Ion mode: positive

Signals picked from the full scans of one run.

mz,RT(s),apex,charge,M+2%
113.016,844,4.0e1,-,-
145.955,844,3.4e1,-,-
537.200,844,2.9e1,-,-
117.962,844,1.4e1,-,-
538.520,844,1.7e1,-,-
542.189,844,1.4e1,-,-
100.508,845,6.9e1,-,-
492.466,845,2.3e1,-,-
184.991,845,7.5e1,-,-
186.980,845,4.4e1,-,-
578.185,845,3.3e1,-,-
115.965,846,3.0e1,-,-
290.621,846,2.4e1,-,-
506.469,846,1.8e1,-,-
101.962,846,5.8e0,-,-
355.287,846,2.4e1,-,-
144.982,846,1.9e1,-,-
125.969,846,1.3e1,-,-
619.405,846,9.1e0,-,-
617.630,846,9.1e0,-,-
101.071,847,3.2e1,-,-
466.247,847,2.5e1,-,-
562.546,847,2.2e1,-,-
304.971,847,1.9e1,-,-
539.502,847,1.1e1,-,-
313.916,847,1.7e1,-,-
114.019,847,1.1e1,-,-
504.463,848,1.7e1,-,-
595.583,848,1.0e1,-,-
483.280,848,5.7e1,-,-
520.467,848,2.4e1,-,-
335.146,848,2.2e1,-,-
313.253,848,2.1e1,-,-
441.463,848,1.1e1,-,-
113.971,849,1.6e1,-,-
337.158,849,1.1e1,-,-
507.472,849,1.0e1,-,-
649.639,849,9.1e0,-,-
478.438,850,2.6e1,-,-
146.985,850,1.0e1,-,-
182.969,851,9.1e1,-,-
521.242,851,1.4e1,-,-
567.557,851,1.3e1,-,-
467.456,851,1.1e1,-,-
143.008,851,2.2e1,-,-
510.502,851,1.8e1,-,-
158.969,852,2.4e1,-,-
137.970,852,2.2e1,-,-
578.202,853,4.2e1,-,-
552.546,853,2.2e1,-,-
568.573,853,1.9e1,-,-
540.204,853,3.3e1,-,-
223.996,854,5.6e1,-,-
115.969,854,2.9e1,-,-
428.429,854,9.1e0,-,-
562.530,854,2.8e1,-,-
113.018,855,4.3e1,-,-
531.397,855,4.2e1,-,-
186.984,855,3.8e1,-,-
115.965,855,2.8e1,-,-
100.011,855,2.1e1,-,-
542.190,855,1.8e1,-,-
536.517,855,1.5e1,-,-
516.448,855,1.4e1,-,-
139.990,855,9.7e1,-,-
101.074,855,2.1e1,-,-
523.503,855,1.0e1,-,-
141.001,856,4.8e1,-,-
117.962,856,1.3e1,-,-
125.970,856,1.2e1,-,-
138.997,856,1.1e1,-,-
312.269,857,9.1e1,-,-
524.517,857,2.7e1,-,-
113.967,857,1.9e1,-,-
641.155,857,1.2e1,-,-
552.537,857,2.8e1,-,-
490.457,857,2.5e1,-,-
633.429,857,1.5e1,-,-
270.097,858,3.7e1,-,-
110.021,858,2.9e1,-,-
562.513,858,1.8e1,-,-
100.960,858,1.2e1,-,-
493.462,858,9.1e0,-,-
137.967,859,1.9e1,-,-
593.581,859,1.0e1,-,-
535.508,859,1.0e1,-,-
141.982,859,6.5e1,-,-
606.594,859,3.0e1,-,-
143.964,860,7.0e1,-,-
111.523,860,6.4e1,-,-
646.613,860,1.6e1,-,-
507.499,860,1.5e1,-,-
612.561,860,9.1e0,-,-
487.373,860,3.4e1,-,-
548.517,860,1.9e1,-,-
579.558,860,1.7e1,-,-
101.012,860,9.6e0,-,-
676.670,861,1.6e1,-,-
304.992,861,1.4e1,-,-
183.966,862,1.4e1,-,-
141.001,862,5.7e1,-,-
508.487,862,3.4e1,-,-
494.480,863,4.3e1,-,-
618.588,863,2.7e1,-,-
634.631,863,2.3e1,-,-
534.500,863,2.1e1,-,-
650.664,863,1.7e1,-,-
138.977,863,2.6e1,-,-
578.567,864,2.8e1,-,-
554.569,864,2.0e1,-,-
586.542,864,1.8e1,-,-
690.741,864,7.9e0,-,-
443.342,864,5.2e1,-,-
506.268,864,4.6e1,-,-
113.964,864,1.8e1,-,-
590.576,865,2.1e1,-,-
422.373,865,1.4e1,-,-
426.417,865,1.1e1,-,-
468.459,865,3.9e1,-,-
578.559,866,3.4e1,-,-
110.020,866,3.3e1,-,-
560.521,866,2.2e1,-,-
504.431,866,1.6e1,-,-
689.673,866,4.1e0,-,-
145.953,866,3.1e1,-,-
478.445,866,2.3e1,-,-
440.435,866,2.2e1,-,-
184.992,867,9.3e1,-,-
111.521,867,7.5e1,-,-
544.484,867,1.6e1,-,-
617.583,867,1.4e1,-,-
482.463,867,3.7e1,-,-
582.580,867,2.7e1,-,-
284.911,867,2.5e1,-,-
516.459,867,1.7e1,-,-
450.418,867,1.3e1,-,-
566.572,868,2.9e1,-,-
101.072,868,2.9e1,-,-
241.890,868,2.3e1,-,-
101.512,868,1.2e1,-,-
480.460,868,4.2e1,-,-
145.959,868,3.7e1,-,-
137.975,868,2.0e1,-,-
523.518,868,1.5e1,-,-
243.890,869,4.5e1,-,-
455.460,869,1.1e1,-,-
564.559,869,3.4e1,-,-
102.511,869,9.1e0,-,-
540.573,870,3.0e1,-,-
115.963,870,2.5e1,-,-
539.530,870,1.2e1,-,-
186.990,870,4.3e1,-,-
546.488,870,2.1e1,-,-
223.994,871,6.6e1,-,-
580.579,871,3.6e1,-,-
590.559,871,3.2e1,-,-
662.659,871,2.6e1,-,-
702.650,871,1.2e1,-,-
656.646,872,1.6e1,-,-
184.991,872,8.6e1,-,-
101.010,872,1.8e1,-,-
179.002,872,1.2e1,-,-
640.543,872,1.0e1,-,-
113.018,873,3.9e1,-,-
165.997,873,2.6e1,-,-
576.555,873,3.2e1,-,-
704.707,873,1.3e1,-,-
675.673,873,1.2e1,-,-
550.542,874,3.3e1,-,-
498.498,874,2.6e1,-,-
644.601,874,1.9e1,-,-
532.492,875,3.2e1,-,-
565.555,875,2.2e1,-,-
621.618,875,1.7e1,-,-
581.576,875,1.5e1,-,-
101.506,875,1.3e1,-,-
243.890,876,5.5e1,-,-
551.524,876,1.9e1,-,-
256.271,877,5.2e1,-,-
538.540,877,4.2e1,-,-
578.572,877,4.1e1,-,-
110.020,877,2.8e1,-,-
604.574,877,3.8e1,-,-
115.970,878,3.1e1,-,-
509.488,878,2.0e1,-,-
516.433,878,1.8e1,-,-
491.435,878,1.3e1,-,-
566.552,878,3.8e1,-,-
593.582,878,2.0e1,-,-
500.532,878,1.5e1,-,-
354.932,878,1.1e1,-,-
520.497,879,5.2e1,-,-
536.520,879,4.4e1,-,-
137.972,879,2.4e1,-,-
100.012,879,2.2e1,-,-
184.987,879,9.2e1,-,-
140.996,879,6.0e1,-,-
538.576,879,2.1e1,-,-
547.490,879,1.5e1,-,-
153.965,879,7.7e0,-,-
532.496,880,4.1e1,-,-
468.466,880,3.8e1,-,-
638.298,880,2.4e1,-,-
635.635,880,1.9e1,-,-
637.311,880,9.7e1,-,-
524.527,880,4.2e1,-,-
544.523,880,3.8e1,-,-
642.608,880,1.9e1,-,-
165.988,881,1.9e1,-,-
718.700,881,1.2e1,-,-
594.601,881,4.6e1,-,-
571.487,881,8.4e0,-,-
732.727,882,1.2e1,-,-
604.593,882,4.6e1,-,-
662.641,882,2.6e1,-,-
589.550,882,1.9e1,-,-
443.337,882,1.7e1,-,-
494.473,883,5.1e1,-,-
408.338,883,7.6e0,-,-
182.966,883,8.1e1,-,-
688.675,883,1.8e1,-,-
486.507,883,1.4e1,-,-
482.471,884,4.5e1,-,-
526.523,884,3.8e1,-,-
145.958,884,3.6e1,-,-
580.587,884,5.6e1,-,-
623.636,884,2.4e1,-,-
628.601,884,2.3e1,-,-
647.666,884,1.6e1,-,-
100.964,884,7.7e0,-,-
578.578,885,4.5e1,-,-
112.517,885,3.3e1,-,-
712.706,885,1.1e1,-,-
614.573,885,2.0e1,-,-
642.572,885,1.9e1,-,-
609.609,885,1.9e1,-,-
137.969,885,1.9e1,-,-
141.958,886,2.0e1,-,-
114.082,886,1.2e1,-,-
470.465,886,2.7e1,-,-
530.478,886,2.6e1,-,-
607.604,886,2.0e1,-,-
113.966,886,1.7e1,-,-
184.993,887,9.3e1,-,-
572.528,887,2.9e1,-,-
115.965,887,2.8e1,-,-
595.603,887,2.7e1,-,-
125.982,887,1.8e1,-,-
620.603,887,3.8e1,-,-
440.437,887,1.6e1,-,-
536.526,888,7.1e1,-,-
454.438,888,3.0e1,-,-
600.567,888,2.9e1,-,-
565.543,888,2.8e1,-,-
659.665,888,1.6e1,-,-
562.545,888,5.8e1,-,-
538.540,888,5.3e1,-,-
186.987,888,4.3e1,-,-
469.455,888,1.7e1,-,-
514.437,888,9.7e0,-,-
566.565,889,6.3e1,-,-
532.483,889,4.9e1,-,-
575.547,889,2.1e1,-,-
603.565,889,2.0e1,-,-
601.546,889,1.0e1,-,-
560.524,890,5.3e1,-,-
546.513,890,5.0e1,-,-
540.533,890,3.2e1,-,-
535.519,890,3.1e1,-,-
478.443,890,3.0e1,-,-
623.615,890,2.4e1,-,-
563.544,890,2.7e1,-,-
707.507,890,1.1e1,-,-
146.994,890,1.1e1,-,-
243.892,891,7.8e1,-,-
482.477,891,5.5e1,-,-
606.587,891,5.4e1,-,-
632.614,891,4.7e1,-,-
145.961,891,3.3e1,-,-
652.649,891,2.6e1,-,-
424.418,891,1.1e1,-,-
588.559,891,3.8e1,-,-
523.511,891,3.4e1,-,-
581.588,891,3.1e1,-,-
526.540,892,5.4e1,-,-
590.568,892,5.3e1,-,-
504.469,892,3.9e1,-,-
101.074,892,3.6e1,-,-
539.545,892,3.3e1,-,-
505.454,892,1.5e1,-,-
578.565,892,6.7e1,-,-
594.597,892,6.5e1,-,-
548.517,892,6.1e1,-,-
480.452,892,5.7e1,-,-
560.538,892,5.5e1,-,-
615.585,892,2.0e1,-,-
313.921,892,1.8e1,-,-
101.508,892,1.6e1,-,-
496.496,893,6.9e1,-,-
642.582,893,2.8e1,-,-
143.002,893,2.1e1,-,-
241.890,893,2.5e1,-,-
647.618,893,2.3e1,-,-
689.683,893,1.3e1,-,-
521.494,894,3.3e1,-,-
544.468,894,2.7e1,-,-
450.415,894,1.5e1,-,-
644.626,894,3.7e1,-,-
556.476,894,2.4e1,-,-
486.483,894,1.7e1,-,-
494.470,895,6.5e1,-,-
110.017,895,3.1e1,-,-
156.995,895,2.0e1,-,-
485.483,895,1.8e1,-,-
482.467,895,6.4e1,-,-
112.520,895,5.8e1,-,-
634.646,895,4.7e1,-,-
536.529,896,7.5e1,-,-
141.985,897,8.6e1,-,-
625.655,897,2.2e1,-,-
528.546,897,2.2e1,-,-
621.588,897,1.6e1,-,-
606.596,897,7.2e1,-,-
546.512,898,5.7e1,-,-
243.890,898,7.8e1,-,-
676.679,899,3.6e1,-,-
555.564,899,2.6e1,-,-
647.443,899,2.2e1,-,-
144.989,899,4.8e1,-,-
594.595,900,7.2e1,-,-
622.635,900,6.2e1,-,-
558.514,900,4.3e1,-,-
101.009,900,2.3e1,-,-
562.537,900,7.7e1,1,-
186.988,900,6.7e1,-,-
596.625,900,4.5e1,-,-
183.969,900,2.4e1,-,-
101.963,900,1.3e1,-,-
620.614,901,6.1e1,-,-
504.464,901,3.7e1,-,-
286.913,901,2.0e1,-,-
566.559,901,7.2e1,-,-
644.614,901,4.6e1,-,-
156.996,901,2.5e1,-,-
649.626,901,2.4e1,-,-
558.504,902,5.8e1,-,-
612.587,902,2.9e1,-,-
496.484,902,8.7e1,-,-
580.586,902,8.4e1,-,-
574.539,902,7.1e1,-,-
145.964,902,5.7e1,-,-
520.485,903,7.8e1,-,-
552.548,903,7.2e1,-,-
506.477,903,6.6e1,-,-
546.497,903,6.5e1,-,-
537.516,903,5.5e1,-,-
600.557,903,4.0e1,-,-
284.916,903,3.7e1,-,-
533.497,903,3.1e1,-,-
516.442,903,2.0e1,-,-
476.413,903,1.7e1,-,-
114.018,903,3.0e1,-,-
456.447,903,2.8e1,-,-
543.503,903,1.5e1,-,-
494.476,904,6.9e1,-,-
610.600,904,6.2e1,-,-
100.014,904,5.6e1,-,-
662.649,904,4.2e1,-,-
549.513,904,3.8e1,-,-
652.681,904,3.4e1,-,-
258.898,904,1.6e1,-,-
602.570,904,5.9e1,-,-
660.633,905,5.0e1,-,-
586.528,905,3.7e1,-,-
452.435,905,3.0e1,-,-
454.434,905,2.3e1,-,-
705.778,905,8.4e0,-,-
659.616,905,2.4e1,-,-
683.644,905,2.1e1,-,-
663.665,905,1.8e1,-,-
665.669,906,2.2e1,-,-
512.519,906,7.1e1,-,-
537.529,906,5.3e1,-,-
110.019,906,3.8e1,-,-
585.604,906,1.6e1,-,-
679.658,907,2.0e1,-,-
496.485,907,7.9e1,-,-
482.469,907,6.0e1,-,-
636.638,907,5.8e1,-,-
523.506,907,5.3e1,-,-
521.490,907,4.2e1,-,-
490.440,907,2.7e1,-,-
137.965,907,2.5e1,-,-
576.548,908,8.9e1,-,-
534.512,908,8.8e1,-,-
526.524,908,7.4e1,-,-
648.634,908,4.8e1,-,-
525.528,908,3.6e1,-,-
699.680,908,1.6e1,-,-
632.606,908,6.5e1,-,-
